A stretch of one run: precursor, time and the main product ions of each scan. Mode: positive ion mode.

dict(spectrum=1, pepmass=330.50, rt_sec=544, mass_to_charge=[75.0256, 76.0259, 77.0216, 117.0735, 242.2340, 286.2203, 287.2211, 328.2664], height=[1000, 53, 32, 163, 40, 200, 52, 51])

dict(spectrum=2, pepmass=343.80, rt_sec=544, mass_to_charge=[75.0256, 76.0246, 77.0216, 88.0606, 117.0735, 118.0324, 118.0738, 119.0691, 230.2117, 242.2274, 243.2317, 284.2050, 286.2012, 286.2227, 286.2513, 287.2259, 288.2164, 288.2284, 328.2639, 328.2792, 342.2379], height=[1000, 131, 34, 30, 288, 25, 30, 21, 46, 134, 38, 42, 79, 932, 21, 260, 50, 38, 42, 38, 21])

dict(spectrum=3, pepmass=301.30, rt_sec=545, mass_to_charge=[69.0681, 74.0417, 75.0195, 75.0256, 76.0259, 76.0296, 77.0018, 77.0191, 77.0204, 81.0669, 88.0527, 88.0554, 88.0607, 95.0850, 117.0690, 117.0751, 149.0201, 172.8623, 201.1626, 242.2167, 242.2211, 242.2277, 242.2321, 242.2386, 243.2408, 286.1991, 286.2063, 286.2230, 287.2046, 287.2118, 287.2190, 287.2238, 287.2285, 288.2143, 288.2191, 288.2238], height=[26, 34, 75, 574, 43, 34, 26, 26, 26, 34, 34, 34, 43, 34, 34, 34, 34, 34, 34, 60, 87, 121, 103, 87, 52, 55, 223, 1000, 53, 131, 184, 183, 105, 77, 69, 43])

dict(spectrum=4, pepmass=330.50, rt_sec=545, mass_to_charge=[75.0244, 76.0271, 77.0229, 117.0720, 118.0754, 242.2321, 286.2182, 287.2190, 288.2215, 328.2668], height=[1000, 86, 36, 292, 32, 70, 318, 105, 20, 95])

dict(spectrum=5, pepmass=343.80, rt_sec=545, mass_to_charge=[75.0256, 76.0259, 76.0320, 77.0229, 77.0291, 88.0554, 117.0720, 117.0812, 118.0738, 179.0401, 230.2119, 231.2125, 242.2299, 243.2320, 256.2058, 284.2006, 286.2230, 287.2190, 288.2238, 328.2617], height=[935, 77, 29, 66, 23, 33, 316, 51, 61, 38, 66, 23, 149, 38, 28, 42, 1000, 271, 80, 42])

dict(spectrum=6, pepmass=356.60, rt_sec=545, mass_to_charge=[75.0268, 76.0283, 81.0694, 117.0690, 117.0751, 118.0279, 118.0324, 121.1032, 178.1542, 180.1725, 181.1583, 182.1926, 183.1725, 196.1705, 198.1848, 224.1613, 254.1891, 256.2081, 274.2123, 280.1749, 284.2029, 286.2230, 298.1865, 340.2345], height=[1000, 91, 91, 182, 214, 91, 105, 75, 60, 369, 120, 120, 91, 135, 195, 261, 91, 256, 75, 75, 91, 120, 120, 105])

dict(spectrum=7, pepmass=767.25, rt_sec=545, mass_to_charge=[283.0413, 285.0525, 336.0611, 338.0500, 340.0472, 342.0426, 389.0593, 391.0539, 393.0536, 395.0416, 442.0605, 444.0587, 446.0554, 448.0446, 497.0511, 499.0531, 499.0626, 501.0560], height=[227, 376, 554, 1000, 892, 391, 258, 556, 528, 277, 256, 609, 605, 428, 365, 376, 379, 320])

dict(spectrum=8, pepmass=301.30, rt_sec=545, mass_to_charge=[67.0514, 75.0254, 76.0257, 76.0282, 87.0442, 88.0539, 88.0552, 88.0605, 95.0903, 117.0672, 128.8700, 128.8764, 135.0774, 143.8617, 149.0233, 162.8305, 165.0483, 165.0501, 172.8564, 172.8619, 214.1944, 242.2228, 242.2294, 242.2360, 285.3187, 286.2010, 286.2129, 286.2177, 286.2224, 286.2344, 286.2463, 287.2089, 287.2160, 287.2256, 287.2304, 287.2351], height=[64, 1000, 80, 97, 48, 64, 64, 64, 48, 80, 80, 48, 48, 48, 48, 48, 48, 48, 144, 273, 64, 144, 208, 128, 66, 136, 766, 923, 924, 343, 85, 112, 128, 176, 144, 97])

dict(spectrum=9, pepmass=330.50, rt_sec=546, mass_to_charge=[75.0254, 76.0269, 77.0202, 77.0227, 117.0733, 242.2228, 242.2316, 286.2201, 287.2232, 328.2662], height=[1000, 57, 23, 23, 172, 29, 47, 178, 51, 57])

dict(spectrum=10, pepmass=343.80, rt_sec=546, mass_to_charge=[75.0254, 76.0257, 77.0215, 117.0718, 118.0767, 230.2115, 242.2272, 242.2360, 286.1986, 286.2201, 287.2041, 287.2232, 288.2233, 328.2687], height=[1000, 56, 41, 218, 28, 33, 80, 65, 21, 625, 24, 137, 39, 25])

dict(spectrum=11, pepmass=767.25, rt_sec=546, mass_to_charge=[283.0432, 285.0472, 328.2636, 336.0424, 338.0493, 340.0466, 342.0393, 389.0613, 391.0532, 393.0557, 395.0549, 397.0479, 444.0579, 446.0486, 446.0694, 448.0587, 497.0659, 499.0616, 501.0583], height=[231, 413, 246, 472, 1000, 666, 336, 205, 357, 385, 205, 173, 387, 470, 328, 282, 176, 294, 195])

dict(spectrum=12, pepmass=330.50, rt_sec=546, mass_to_charge=[75.0256, 76.0271, 77.0241, 117.0719, 242.2294, 286.2225, 287.2184, 328.2636], height=[1000, 40, 23, 116, 37, 152, 39, 49])

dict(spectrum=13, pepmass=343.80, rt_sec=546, mass_to_charge=[75.0268, 76.0258, 77.0216, 88.0580, 117.0750, 118.0737, 179.0380, 230.2051, 230.2158, 231.2121, 242.2294, 243.2316, 284.2024, 284.2143, 286.2225, 286.2439, 287.2232, 288.2233, 328.2713, 329.2610, 329.2815], height=[993, 70, 44, 22, 265, 33, 22, 47, 54, 25, 142, 25, 29, 29, 1000, 54, 261, 59, 51, 22, 22])

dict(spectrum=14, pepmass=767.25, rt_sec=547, mass_to_charge=[283.0479, 285.0496, 287.0487, 336.0501, 338.0519, 340.0466, 342.0367, 389.0557, 391.0531, 393.0444, 395.0520, 444.0518, 446.0485, 448.0526, 497.0594, 499.0551, 501.0486], height=[244, 312, 221, 484, 1000, 978, 338, 235, 484, 444, 222, 460, 529, 381, 260, 351, 330])

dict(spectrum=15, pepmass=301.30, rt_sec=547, mass_to_charge=[71.0837, 74.0393, 75.0232, 75.0257, 75.0293, 76.0247, 76.0358, 88.0567, 95.0823, 95.0850, 117.0750, 123.1123, 128.8702, 128.8718, 129.0640, 129.0672, 133.0947, 143.0830, 145.0945, 145.1081, 242.2228, 242.2272, 242.2382, 243.2337, 243.2403, 256.2143, 258.1846, 286.2176, 286.2224, 287.2040, 287.2160, 287.2231, 287.2303, 287.2351, 288.2208, 288.2280], height=[49, 49, 682, 971, 584, 97, 49, 64, 49, 49, 80, 49, 49, 49, 49, 49, 49, 49, 49, 49, 129, 145, 145, 80, 80, 64, 64, 914, 1000, 64, 193, 242, 64, 129, 97, 64])

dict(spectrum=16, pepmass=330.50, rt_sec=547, mass_to_charge=[75.0257, 76.0259, 77.0229, 117.0720, 242.2316, 286.2200, 287.2207, 328.2635], height=[1000, 51, 21, 151, 39, 189, 46, 57])

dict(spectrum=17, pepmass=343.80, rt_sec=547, mass_to_charge=[71.0837, 75.0257, 76.0247, 76.0284, 77.0217, 117.0720, 118.0293, 118.0707, 118.0753, 118.0799, 230.2072, 230.2137, 230.2201, 242.2162, 242.2316, 242.2360, 242.2426, 284.2047, 286.2176, 286.2439, 287.2184, 287.2279, 287.2351, 287.2422, 288.1993, 288.2113, 288.2160, 288.2352, 328.2635, 328.2711, 328.2762], height=[23, 1000, 49, 46, 39, 321, 21, 24, 26, 24, 30, 43, 28, 26, 72, 59, 29, 23, 709, 24, 169, 128, 86, 26, 22, 37, 63, 22, 33, 35, 46])

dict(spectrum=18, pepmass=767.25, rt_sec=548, mass_to_charge=[283.0502, 285.0471, 287.0439, 336.0500, 338.0466, 340.0438, 342.0392, 389.0527, 391.0501, 393.0470, 395.0518, 442.0534, 444.0634, 446.0542, 448.0434, 497.0591, 499.0454, 501.0483], height=[250, 317, 253, 505, 1000, 670, 358, 271, 432, 443, 254, 193, 400, 438, 358, 225, 250, 239])

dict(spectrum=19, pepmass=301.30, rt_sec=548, mass_to_charge=[74.0392, 74.0441, 75.0256, 76.0259, 76.0369, 88.0593, 117.0705, 117.0735, 118.0278, 119.0875, 123.1123, 145.0996, 159.1173, 203.1076, 242.2186, 242.2230, 242.2274, 242.2318, 242.2340, 242.2428, 256.2055, 256.2145, 281.0535, 286.2178, 286.2250, 287.2066, 287.2138, 287.2186, 287.2234, 287.2305, 288.2211, 288.2259], height=[80, 65, 823, 65, 39, 65, 39, 39, 39, 39, 39, 39, 39, 39, 105, 92, 170, 157, 157, 105, 52, 52, 65, 1000, 785, 71, 132, 221, 281, 144, 65, 105])

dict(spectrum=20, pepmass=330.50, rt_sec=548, mass_to_charge=[75.0256, 76.0259, 77.0216, 117.0735, 118.0738, 242.2274, 286.2178, 287.2186, 328.2689], height=[1000, 67, 39, 205, 24, 57, 237, 45, 59])

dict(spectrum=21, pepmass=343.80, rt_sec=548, mass_to_charge=[71.0824, 74.0417, 75.0256, 76.0271, 77.0229, 88.0607, 117.0735, 118.0309, 118.0738, 179.0400, 203.1056, 226.2164, 230.2181, 242.2296, 243.2317, 284.2002, 286.2178, 287.2210, 288.2139, 328.2663], height=[25, 33, 1000, 56, 40, 29, 278, 29, 25, 29, 22, 22, 58, 94, 36, 29, 868, 267, 76, 51])

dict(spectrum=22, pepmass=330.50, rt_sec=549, mass_to_charge=[75.0256, 76.0259, 77.0241, 117.0735, 118.0753, 242.2273, 286.2202, 287.2185, 288.2115, 328.2663], height=[1000, 66, 32, 183, 21, 55, 203, 62, 21, 55])

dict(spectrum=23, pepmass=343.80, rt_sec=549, mass_to_charge=[75.0256, 76.0283, 77.0216, 88.0567, 117.0750, 118.0339, 118.0738, 230.2095, 242.2295, 243.2316, 284.2025, 286.2202, 287.2257, 288.2043, 288.2186, 328.2637], height=[1000, 47, 46, 23, 237, 29, 23, 54, 98, 21, 29, 764, 252, 25, 48, 35])

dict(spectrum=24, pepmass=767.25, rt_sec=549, mass_to_charge=[283.0504, 285.0473, 287.0417, 336.0529, 338.0520, 340.0467, 342.0420, 389.0475, 391.0560, 393.0502, 395.0493, 442.0538, 442.0657, 444.0519, 444.0638, 446.0457, 448.0468, 497.0533, 499.0616, 501.0519], height=[306, 452, 262, 595, 1000, 701, 330, 231, 471, 482, 253, 248, 202, 458, 447, 477, 407, 262, 317, 239])

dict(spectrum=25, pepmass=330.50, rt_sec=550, mass_to_charge=[75.0258, 76.0273, 76.0297, 77.0230, 117.0722, 242.2255, 242.2321, 242.2365, 286.2206, 287.2166, 287.2213, 328.2667], height=[1000, 49, 42, 30, 136, 33, 41, 30, 177, 40, 47, 50])

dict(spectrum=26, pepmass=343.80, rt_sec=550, mass_to_charge=[71.0862, 75.0258, 76.0261, 76.0322, 77.0230, 88.0542, 117.0737, 117.0814, 230.2056, 230.2120, 230.2184, 242.2233, 242.2299, 242.2387, 242.2431, 243.2342, 286.2206, 287.2238, 288.2071, 288.2215, 288.2263, 328.2616, 328.2693], height=[25, 1000, 55, 32, 41, 21, 202, 35, 35, 46, 46, 53, 116, 51, 38, 21, 735, 195, 23, 41, 49, 34, 34])

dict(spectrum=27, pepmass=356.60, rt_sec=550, mass_to_charge=[75.0246, 95.0838, 117.0722, 117.0829, 118.0280, 140.1108, 180.1783, 181.1585, 181.1756, 182.1927, 183.1746, 196.1666, 198.1750, 198.1869, 224.1677, 225.1657, 254.1846, 256.1945, 256.2058, 257.2138, 274.2194, 284.1958, 284.2125, 286.2278, 340.2371, 352.2894], height=[1000, 106, 435, 71, 141, 88, 422, 106, 88, 194, 70, 158, 88, 106, 177, 88, 106, 195, 409, 88, 88, 88, 106, 88, 88, 88])

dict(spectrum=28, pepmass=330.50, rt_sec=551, mass_to_charge=[75.0257, 76.0260, 77.0230, 117.0736, 242.2230, 242.2296, 286.2202, 287.2186, 287.2329, 328.2560, 328.2637, 328.2688, 328.2739], height=[1000, 40, 24, 122, 21, 33, 137, 39, 21, 23, 45, 50, 35])

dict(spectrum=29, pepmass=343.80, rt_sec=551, mass_to_charge=[71.0861, 75.0257, 76.0248, 76.0309, 77.0242, 88.0594, 117.0721, 117.0828, 118.0708, 230.2096, 240.2294, 242.2318, 242.2471, 284.2002, 286.2226, 287.2209, 288.2187, 328.2663], height=[25, 1000, 56, 31, 43, 32, 205, 34, 22, 38, 22, 118, 21, 25, 754, 161, 51, 40])

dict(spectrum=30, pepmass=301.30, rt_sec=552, mass_to_charge=[69.0717, 71.0861, 74.0356, 75.0232, 75.0257, 75.0330, 76.0296, 77.0192, 87.0431, 88.0554, 88.0567, 95.0837, 117.0705, 117.0766, 242.2143, 242.2187, 242.2253, 242.2319, 242.2363, 242.2407, 243.2274, 243.2450, 255.0667, 258.1804, 286.1893, 286.2180, 286.2227, 286.2466, 287.1996, 287.2139, 287.2187, 287.2283, 288.2140, 288.2188, 288.2236, 288.2356], height=[27, 27, 27, 426, 517, 98, 35, 44, 27, 27, 27, 35, 71, 35, 54, 36, 180, 189, 126, 171, 44, 35, 35, 35, 57, 1000, 942, 30, 45, 171, 225, 172, 53, 71, 44, 35])

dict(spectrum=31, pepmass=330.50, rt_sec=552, mass_to_charge=[75.0257, 76.0247, 77.0217, 117.0720, 242.2297, 286.2180, 287.2259, 328.2664], height=[1000, 50, 30, 157, 35, 170, 40, 53])

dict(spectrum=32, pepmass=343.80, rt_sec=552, mass_to_charge=[71.0825, 75.0257, 76.0259, 77.0217, 77.0254, 88.0554, 88.0567, 117.0720, 117.0751, 118.0279, 118.0662, 118.0723, 230.2075, 230.2161, 240.2317, 242.2319, 242.2473, 243.2252, 243.2296, 243.2340, 284.2051, 286.2156, 286.2204, 287.1972, 287.2211, 288.2044, 288.2092, 288.2164, 288.2212, 288.2284, 288.2332, 328.2563, 328.2614, 328.2664, 328.2741, 328.2767], height=[25, 1000, 70, 46, 25, 28, 28, 215, 158, 22, 31, 22, 49, 28, 49, 109, 22, 28, 25, 22, 28, 707, 861, 23, 204, 22, 40, 50, 47, 31, 25, 22, 31, 28, 31, 31])

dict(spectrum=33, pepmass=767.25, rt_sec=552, mass_to_charge=[283.0482, 285.0427, 287.0442, 328.2639, 336.0505, 338.0470, 340.0469, 342.0396, 342.0500, 389.0561, 391.0507, 393.0476, 395.0440, 442.0570, 444.0522, 444.0641, 446.0519, 448.0530, 497.0599, 499.0651, 501.0522], height=[285, 420, 237, 191, 520, 1000, 917, 340, 352, 230, 375, 533, 257, 229, 457, 356, 499, 350, 250, 361, 290])

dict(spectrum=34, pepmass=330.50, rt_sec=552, mass_to_charge=[75.0258, 76.0249, 77.0231, 117.0723, 242.2302, 286.2234, 287.2242, 328.2621], height=[1000, 41, 20, 128, 35, 155, 44, 42])

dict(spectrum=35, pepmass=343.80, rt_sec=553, mass_to_charge=[71.0850, 75.0258, 76.0261, 77.0194, 77.0256, 117.0723, 118.0327, 118.0741, 230.2102, 240.2323, 242.2280, 243.2301, 284.2057, 286.2186, 286.2425, 287.2218, 288.2219, 328.2672], height=[30, 1000, 57, 28, 26, 259, 27, 30, 54, 60, 137, 32, 23, 958, 57, 254, 58, 59])

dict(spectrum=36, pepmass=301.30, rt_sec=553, mass_to_charge=[74.0417, 75.0244, 75.0268, 76.0259, 76.0296, 77.0216, 77.0229, 77.0253, 91.0506, 91.0533, 91.0546, 91.0587, 95.0864, 201.1285, 212.2278, 212.2339, 212.2401, 242.2209, 242.2253, 242.2297, 242.2363, 242.2429, 243.2296, 258.1963, 286.1798, 286.2037, 286.2109, 286.2180, 286.2228, 286.2276, 287.2140, 287.2188, 287.2283, 287.2379, 288.2141, 288.2380], height=[61, 1000, 821, 120, 45, 45, 45, 45, 135, 135, 135, 60, 60, 60, 60, 120, 165, 75, 120, 165, 105, 75, 60, 60, 62, 143, 655, 736, 733, 637, 151, 210, 165, 75, 60, 75])

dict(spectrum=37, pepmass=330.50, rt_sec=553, mass_to_charge=[75.0244, 76.0259, 77.0229, 117.0720, 242.2275, 286.2204, 287.2212, 328.2640], height=[1000, 66, 34, 174, 45, 187, 61, 56])

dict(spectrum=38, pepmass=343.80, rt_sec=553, mass_to_charge=[71.0836, 75.0244, 76.0259, 76.0333, 77.0229, 88.0580, 117.0735, 118.0738, 230.2075, 240.2296, 240.2383, 242.2297, 243.2340, 284.1980, 286.2204, 287.2188, 288.2237, 328.2666], height=[21, 793, 67, 22, 43, 21, 181, 34, 70, 55, 40, 165, 31, 34, 1000, 217, 46, 34])

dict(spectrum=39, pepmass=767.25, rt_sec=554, mass_to_charge=[283.0483, 285.0475, 287.0491, 328.2640, 336.0480, 338.0523, 340.0418, 340.0522, 342.0450, 389.0507, 391.0536, 393.0478, 395.0441, 444.0524, 446.0550, 448.0532, 497.0569, 499.0622, 501.0461], height=[198, 372, 229, 260, 491, 1000, 721, 700, 293, 178, 413, 378, 263, 478, 516, 319, 198, 275, 230])

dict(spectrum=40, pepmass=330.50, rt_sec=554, mass_to_charge=[75.0245, 76.0272, 77.0229, 117.0706, 242.2297, 286.2180, 287.2235, 328.2665], height=[1000, 53, 23, 149, 33, 144, 42, 53])

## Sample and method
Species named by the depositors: Water
Material: drinking water passive sampler extract
Method: in-house method, reversed-phase LC-HRMS
